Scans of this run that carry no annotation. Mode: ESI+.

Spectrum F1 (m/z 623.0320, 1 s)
# Mass|Abundance
125.992|4
289.944|4
290.925|6
331.952|7
333.950|4
351.963|6
353.957|4
393.971|15
413.979|9
415.973|12
455.988|16
475.993|19
477.989|28
478.988|4
540.006|71
541.009|11
558.017|26
623.033|100

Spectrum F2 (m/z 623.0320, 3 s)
# Mass|Abundance
269.936|5
289.943|5
331.956|8
351.961|10
393.970|16
413.977|13
415.972|10
455.987|14
457.984|5
475.994|16
477.989|30
540.006|81
541.008|8
558.016|26
623.033|100

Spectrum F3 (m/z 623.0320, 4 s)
# Mass|Abundance
125.993|5
287.946|5
289.945|7
291.939|4
331.953|12
351.960|4
393.971|23
395.967|5
413.978|10
415.970|13
455.988|19
457.981|8
475.993|19
477.990|39
540.008|97
541.007|12
558.018|32
623.032|100

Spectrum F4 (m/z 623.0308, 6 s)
# Mass|Abundance
289.945|6
291.940|4
331.955|9
351.959|6
353.955|5
393.972|16
413.976|10
415.973|11
455.987|19
457.984|7
475.993|17
477.989|33
478.985|4
540.006|79
541.008|12
558.017|28
559.016|5
623.032|100

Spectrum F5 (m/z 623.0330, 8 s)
# Mass|Abundance
289.940|5
290.928|5
329.961|4
331.955|8
351.958|7
393.969|14
413.976|13
415.972|10
455.986|14
457.982|5
475.994|17
477.989|30
478.987|4
540.005|75
541.008|9
558.018|22
559.020|4
623.032|100

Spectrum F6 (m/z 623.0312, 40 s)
# Mass|Abundance
289.945|8
331.953|8
351.963|7
393.970|14
413.976|10
415.971|8
455.986|15
457.981|5
475.994|16
477.987|22
478.991|4
540.005|82
541.010|11
558.018|25
559.027|4
623.031|100

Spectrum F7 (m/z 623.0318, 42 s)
# Mass|Abundance
245.938|4
289.943|8
291.941|5
329.959|4
331.954|7
351.961|4
393.971|20
395.967|5
413.978|13
415.972|12
455.990|14
457.985|5
475.991|22
477.988|32
540.007|85
541.011|9
558.017|21
623.032|100

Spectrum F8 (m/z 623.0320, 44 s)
# Mass|Abundance
269.939|5
287.948|6
289.943|5
290.931|5
331.955|8
351.961|7
393.973|17
413.976|12
415.973|11
455.988|16
457.988|5
475.993|19
477.989|34
478.990|5
540.007|85
541.007|10
558.016|31
623.031|100

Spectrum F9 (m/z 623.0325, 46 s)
# Mass|Abundance
287.949|4
289.945|4
329.959|5
331.954|9
351.959|5
352.944|4
393.969|16
395.969|4
413.975|11
415.972|6
455.989|16
457.985|6
475.994|15
477.991|32
540.006|75
541.007|11
558.018|27
623.031|100

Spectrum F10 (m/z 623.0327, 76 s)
# Mass|Abundance
125.991|4
289.943|4
291.939|4
331.953|8
351.959|5
352.948|4
393.970|21
413.977|11
415.974|9
455.990|15
457.986|4
475.993|19
477.989|34
540.006|87
541.010|9
558.014|28
559.018|5
623.032|100

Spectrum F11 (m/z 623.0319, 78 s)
# Mass|Abundance
269.938|4
289.942|7
291.943|4
311.947|4
331.953|10
351.962|6
393.972|15
395.967|4
413.975|8
415.970|10
455.987|14
457.989|4
475.992|20
477.990|29
540.006|77
541.008|9
558.017|25
623.031|100

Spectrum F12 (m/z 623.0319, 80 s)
# Mass|Abundance
247.933|4
289.945|4
331.954|6
351.962|4
373.967|4
393.972|15
395.967|4
413.980|11
415.971|13
455.986|16
457.989|4
475.991|16
477.989|28
478.984|4
540.006|71
541.008|9
558.016|26
623.032|100

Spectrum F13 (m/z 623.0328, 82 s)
# Mass|Abundance
269.936|4
289.945|6
291.941|4
331.956|8
333.950|4
351.960|8
393.972|17
413.976|12
415.972|13
455.989|15
475.995|16
477.989|33
540.007|80
541.010|10
558.017|27
623.032|100

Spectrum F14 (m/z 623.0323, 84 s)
# Mass|Abundance
269.935|6
289.945|6
329.959|5
331.955|9
333.948|5
351.956|9
353.954|5
393.972|23
413.976|14
415.973|17
455.988|13
475.993|16
477.990|37
478.986|5
540.005|95
541.009|10
558.016|41
623.031|100

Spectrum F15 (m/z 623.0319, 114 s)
# Mass|Abundance
269.937|5
289.943|5
291.939|4
331.954|8
351.960|9
353.955|5
393.972|23
395.971|4
413.976|13
415.972|11
455.987|16
457.984|5
475.994|21
477.988|34
540.007|78
541.006|11
558.019|28
623.033|100

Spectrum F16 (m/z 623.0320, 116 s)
# Mass|Abundance
269.938|5
289.945|5
311.949|4
329.955|4
331.953|9
351.960|6
393.972|18
395.968|5
413.974|9
415.975|13
455.989|13
475.993|15
477.992|24
540.006|79
541.013|8
558.017|26
559.017|5
623.033|100

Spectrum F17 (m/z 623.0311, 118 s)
# Mass|Abundance
287.947|4
289.943|4
290.927|4
329.953|4
331.956|8
349.961|4
351.960|4
393.969|19
413.976|10
415.971|9
455.988|13
457.983|4
475.992|17
477.989|33
540.005|71
541.004|6
558.021|27
623.031|100

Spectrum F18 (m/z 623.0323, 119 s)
# Mass|Abundance
269.939|5
289.941|8
291.940|4
331.954|11
351.962|5
353.955|5
393.971|22
395.965|4
413.977|13
415.972|8
455.986|20
457.986|6
475.996|19
477.988|36
540.006|78
541.010|14
558.018|29
623.032|100

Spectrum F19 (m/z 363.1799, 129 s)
# Mass|Abundance
121.102|5
149.025|4
307.115|4
345.175|5
363.178|100

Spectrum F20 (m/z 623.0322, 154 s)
# Mass|Abundance
331.952|8
351.962|7
353.957|4
393.972|20
395.964|4
413.980|10
415.972|11
455.989|13
457.984|5
475.994|15
477.989|30
478.983|4
540.005|75
541.003|8
558.018|25
623.032|100

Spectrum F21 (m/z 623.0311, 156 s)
# Mass|Abundance
289.946|5
329.961|4
331.954|9
351.962|6
393.969|15
395.969|4
413.973|10
415.973|11
455.990|12
457.993|4
475.995|17
477.989|29
540.007|73
541.006|7
558.019|23
623.032|100

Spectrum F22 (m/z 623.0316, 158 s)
# Mass|Abundance
289.942|4
331.953|7
333.947|4
351.958|5
377.193|6
393.973|12
395.967|4
413.974|10
415.976|11
455.988|13
457.983|8
475.993|13
477.990|34
540.007|72
541.008|9
558.018|24
559.016|4
623.031|100

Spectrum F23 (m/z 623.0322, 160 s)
# Mass|Abundance
269.938|4
289.946|4
331.953|5
353.953|4
354.945|4
363.176|7
393.971|17
395.968|4
413.977|11
415.974|9
455.989|8
475.994|12
477.989|27
478.994|5
540.006|72
541.009|7
558.016|26
623.031|100

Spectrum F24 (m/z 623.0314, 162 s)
# Mass|Abundance
289.944|6
331.955|6
351.961|6
393.972|15
413.978|8
415.973|7
455.988|9
457.982|6
475.995|17
477.989|28
478.997|4
540.005|81
541.009|13
558.017|31
559.021|4
623.031|100

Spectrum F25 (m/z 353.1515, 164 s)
# Mass|Abundance
196.077|11
197.081|5
210.092|4
211.099|9
226.123|100
227.126|15

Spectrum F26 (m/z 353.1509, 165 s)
# Mass|Abundance
158.059|5
196.075|23
197.083|8
210.096|7
211.099|8
226.122|100
227.126|13
228.127|4
351.182|6

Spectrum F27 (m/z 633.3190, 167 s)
# Mass|Abundance
281.106|5
283.122|5
285.019|7
299.177|28
300.181|8
307.155|6
309.130|15
319.145|4
337.108|6
337.168|5
347.122|7
347.184|100
348.190|17
349.195|6
351.128|5
361.160|8
367.135|5
387.206|4

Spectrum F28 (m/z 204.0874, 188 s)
# Mass|Abundance
115.055|5
117.069|14
143.074|11
144.081|100
145.085|12
155.058|4

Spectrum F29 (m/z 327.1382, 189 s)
# Mass|Abundance
84.943|9
119.072|6
120.045|28
132.044|10
137.060|28
146.025|21
148.038|6
149.055|7
165.067|100
166.070|10
180.103|21
191.082|8
208.034|6
231.005|8
259.994|31
261.993|10
276.997|25
278.994|7

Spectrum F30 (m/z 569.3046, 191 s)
# Mass|Abundance
182.079|21
251.129|4
283.119|11
284.125|4
296.148|100
297.152|16

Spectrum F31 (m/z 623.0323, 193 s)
# Mass|Abundance
146.025|13
177.066|13
283.108|7
289.944|5
311.103|10
331.952|9
351.958|7
393.971|20
413.977|11
415.976|11
455.990|9
475.993|20
477.988|30
478.988|6
540.006|83
541.008|9
558.015|31
623.031|100

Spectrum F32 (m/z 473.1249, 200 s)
# Mass|Abundance
137.059|22
309.058|21
311.054|19
321.056|49
323.055|26
335.073|31
337.070|18
365.073|17
407.093|22
409.093|30
419.092|31
425.105|44
427.098|21
437.103|33
439.103|19
455.113|47
457.110|30
473.126|100

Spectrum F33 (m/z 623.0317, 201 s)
# Mass|Abundance
309.134|5
329.960|4
331.956|9
349.968|4
351.959|5
353.954|4
393.975|14
413.976|8
415.973|13
455.986|15
457.980|5
475.997|19
477.989|28
540.007|78
541.009|6
558.016|26
602.015|4
623.032|100

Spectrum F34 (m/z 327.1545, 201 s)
# Mass|Abundance
105.073|4
117.033|5
123.083|7
145.032|15
147.112|4
149.061|6
158.062|8
159.119|6
177.052|16
183.066|7
196.075|15
197.080|6
210.091|11
211.097|13
226.123|100
227.125|15
230.077|9
325.165|5

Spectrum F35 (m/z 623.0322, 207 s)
# Mass|Abundance
254.082|24
289.941|4
297.124|4
305.173|4
323.150|5
327.156|5
331.953|6
351.958|6
393.971|11
413.977|8
415.974|6
455.986|12
475.995|13
477.992|22
540.007|71
541.010|6
558.018|22
623.033|100

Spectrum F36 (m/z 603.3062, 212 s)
# Mass|Abundance
120.045|11
146.024|60
147.029|5
159.116|9
177.066|100
178.070|11
185.132|10
211.149|5
229.160|6
236.071|12
238.087|6
239.117|5
264.067|7
295.109|62
296.112|12
347.184|77
348.187|14
349.197|7

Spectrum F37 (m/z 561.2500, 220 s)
# Mass|Abundance
120.046|5
123.043|4
123.080|5
134.095|5
137.059|4
185.138|4
209.078|7
223.097|5
251.127|5
254.083|100
255.084|13
255.118|6
281.131|21
282.134|7
307.188|7
329.175|21
330.177|7
331.195|5

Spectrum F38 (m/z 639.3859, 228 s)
# Mass|Abundance
329.173|22
330.177|5
331.189|100
332.192|21

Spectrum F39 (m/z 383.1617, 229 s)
# Mass|Abundance
140.072|10
182.083|45
184.077|100
185.080|16
210.092|4
226.122|9
309.002|12
365.149|7
383.160|21

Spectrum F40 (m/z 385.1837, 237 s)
# Mass|Abundance
109.067|6
123.040|5
125.022|11
137.057|5
140.071|15
159.120|6
182.082|82
183.065|6
183.085|10
184.076|100
185.080|22
193.086|5
197.080|5
210.089|7
255.122|6
324.140|6
347.143|11
365.150|12

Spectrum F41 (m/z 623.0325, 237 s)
# Mass|Abundance
273.185|6
291.195|5
331.190|12
331.957|11
332.190|6
351.963|5
393.971|20
413.976|11
415.972|14
455.988|15
457.987|6
475.995|21
477.989|32
540.007|95
541.010|10
558.015|23
559.014|5
623.033|100

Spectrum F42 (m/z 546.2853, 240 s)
# Mass|Abundance
238.087|100
239.091|15

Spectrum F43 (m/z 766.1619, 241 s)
# Mass|Abundance
238.087|41
239.090|16
527.087|6
528.077|32
529.084|100
530.088|32
531.089|10

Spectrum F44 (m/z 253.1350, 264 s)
# Mass|Abundance
169.054|8
180.082|6
181.066|6
182.060|10
208.079|8
209.070|6
210.117|9
211.086|88
212.088|4
223.089|32
236.075|6
237.102|13
238.110|100
239.113|9
253.136|23

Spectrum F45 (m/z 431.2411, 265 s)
# Mass|Abundance
83.050|6
113.060|8
123.083|9
132.102|10
137.047|6
145.104|8
159.117|7
163.074|7
165.095|7
227.184|7
255.118|6
307.149|6
313.179|52
314.184|10
376.258|14
429.206|8
429.280|12
431.240|100

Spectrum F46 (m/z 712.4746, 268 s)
# Mass|Abundance
140.071|38
211.146|31
239.139|85
240.142|17
310.214|22
337.157|11
338.208|100
339.211|19
434.348|32
435.353|16
466.273|13
519.403|12
551.318|22
604.456|18
636.372|21
637.374|11
689.504|40
690.510|18

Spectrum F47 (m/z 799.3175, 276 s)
# Mass|Abundance
123.042|14
137.059|16
181.080|13
193.084|14
211.097|11
219.149|14
337.236|12
369.250|12
391.082|100
392.084|27
408.108|16
435.260|15
453.258|20
535.173|13
555.177|11
556.174|10
562.365|11
682.239|17

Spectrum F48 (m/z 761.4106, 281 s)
# Mass|Abundance
245.167|27
247.145|30
271.144|40
273.161|52
281.151|23
299.140|100
300.144|21
336.199|28
354.208|75
372.229|30
382.201|20
453.276|45
481.271|53
482.275|18
537.269|18
580.341|48
581.345|17
761.412|47

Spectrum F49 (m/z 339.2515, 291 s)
# Mass|Abundance
98.060|6
123.080|6
130.065|24
140.073|9
144.081|6
154.065|6
156.080|19
169.088|13
181.088|9
182.082|52
183.104|21
196.112|100
197.116|19
198.129|83
199.087|16
199.131|17
263.081|7
281.093|16

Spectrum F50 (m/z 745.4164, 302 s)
# Mass|Abundance
219.150|17
245.165|35
247.146|31
265.156|19
271.145|49
273.161|54
299.140|100
300.144|22
336.197|30
354.207|80
355.209|21
372.230|29
382.201|18
453.275|50
454.279|21
481.270|61
580.340|43
745.416|44

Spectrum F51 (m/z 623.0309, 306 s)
# Mass|Abundance
123.042|8
291.941|7
323.219|19
331.954|6
341.230|44
393.970|17
413.979|9
415.973|9
455.989|16
475.997|15
477.989|29
540.007|83
541.013|10
558.016|20
607.452|34
620.365|10
621.380|14
623.032|100

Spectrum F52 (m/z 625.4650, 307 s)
# Mass|Abundance
307.225|2
323.221|9
324.223|1
341.231|22
342.234|5
393.971|1
477.987|1
540.008|3
607.453|12
608.457|4
622.029|22
623.032|7
625.465|100

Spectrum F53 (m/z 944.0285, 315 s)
# Mass|Abundance
199.108|19
263.140|100
264.143|15
318.182|11
346.176|44
347.181|10
360.194|20
397.246|17
445.244|77
446.248|18
539.319|16
542.298|10
638.385|37
639.387|13
756.434|12
841.482|14
842.482|8
912.517|8

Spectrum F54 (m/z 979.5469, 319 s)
# Mass|Abundance
199.108|14
334.177|100
335.180|18
346.177|46
347.181|10
360.192|40
397.244|14
445.245|77
446.248|20
516.281|23
539.320|11
542.296|34
543.299|12
601.335|10
638.387|38
639.388|11
756.427|12
841.479|19

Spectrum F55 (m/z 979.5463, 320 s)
# Mass|Abundance
199.108|15
259.145|12
318.182|10
334.177|100
335.179|17
346.178|52
360.193|44
397.246|16
445.246|83
446.250|23
516.282|20
539.317|13
542.297|34
543.299|13
638.386|39
639.388|12
756.426|13
841.482|17

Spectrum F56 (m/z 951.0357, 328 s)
# Mass|Abundance
120.081|6
199.108|16
277.156|100
278.159|19
318.182|11
346.178|44
347.180|9
360.193|20
397.245|10
445.247|64
446.248|19
459.260|8
539.318|13
542.297|14
638.389|30
639.393|10
756.426|8
841.481|13

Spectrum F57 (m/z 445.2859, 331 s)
# Mass|Abundance
119.087|4
123.082|6
182.098|4
212.144|19
255.121|5
443.335|100

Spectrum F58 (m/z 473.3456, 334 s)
# Mass|Abundance
97.067|6
109.067|6
113.060|5
121.101|5
123.080|9
137.097|9
145.101|5
147.117|5
165.054|7
177.092|6
179.072|6
181.082|7
195.098|5
223.097|10
225.082|7
283.114|4
370.357|5
473.346|100

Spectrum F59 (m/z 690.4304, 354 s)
# Mass|Abundance
123.043|15
123.080|9
137.059|9
177.089|9
181.085|9
195.100|12
197.083|12
209.077|9
223.091|9
237.110|8
255.122|23
325.166|8
329.157|15
383.202|8
385.186|8
389.302|8
407.245|8
690.428|100

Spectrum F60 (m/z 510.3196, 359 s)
# Mass|Abundance
123.042|3
165.053|3
188.070|5
214.048|7
301.252|10
312.121|29
313.125|6
319.263|5
345.242|4
492.309|69
493.313|26
494.318|4
510.320|100

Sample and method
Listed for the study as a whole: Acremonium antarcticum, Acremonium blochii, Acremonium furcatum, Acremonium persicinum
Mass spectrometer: impact HD
Preparation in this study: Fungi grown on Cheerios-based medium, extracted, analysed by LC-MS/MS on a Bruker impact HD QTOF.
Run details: medium: Cheerios-based medium; method: LC-MS/MS, Bruker impact HD
Data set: Metabolomic fungi samples grown on a Cheerios-based medium
Tags: Metabolomic, fungi, Microbes, Cheerios
Accession: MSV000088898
